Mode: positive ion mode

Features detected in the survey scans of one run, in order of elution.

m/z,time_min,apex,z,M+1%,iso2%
482.474,15.77,1.7e1,-,-,-
112.081,15.77,1.0e1,-,-,-
284.916,15.78,3.1e1,-,-,-
661.634,15.78,1.8e1,-,-,-
301.152,15.78,1.8e1,-,-,-
603.565,15.78,1.4e1,-,-,-
149.029,15.78,1.3e1,-,-,-
393.223,15.79,4.9e1,-,-,-
550.527,15.79,4.5e1,-,-,-
352.201,15.79,3.4e1,-,-,-
636.635,15.79,3.2e1,-,-,-
600.544,15.79,2.7e1,-,-,-
577.550,15.79,2.3e1,-,-,-
546.498,15.79,2.2e1,-,-,-
558.487,15.79,1.6e1,-,-,-
223.989,15.80,5.4e1,-,-,-
510.509,15.80,2.9e1,-,-,-
928.238,15.80,2.7e1,-,-,-
520.483,15.80,2.4e1,-,-,-
142.996,15.80,1.8e1,-,-,-
651.660,15.80,9.1e0,-,-,-
813.191,15.80,8.1e0,-,-,-
145.958,15.80,3.2e1,-,-,-
620.602,15.80,2.8e1,-,-,-
102.128,15.80,2.6e1,-,-,-
352.189,15.80,2.4e1,-,-,-
115.969,15.80,2.0e1,-,-,-
182.187,15.80,1.4e1,-,-,-
109.523,15.80,9.9e0,-,-,-
604.578,15.81,3.5e1,-,-,-
567.567,15.81,3.3e1,-,-,-
539.530,15.81,2.7e1,-,-,-
217.105,15.81,1.6e1,-,-,-
690.682,15.81,1.6e1,-,-,-
676.693,15.82,1.7e1,-,-,-
494.468,15.82,1.7e1,-,-,-
554.573,15.83,5.0e1,-,-,-
580.579,15.83,4.1e1,-,-,-
508.499,15.83,2.0e1,-,-,-
587.521,15.83,1.5e1,-,-,-
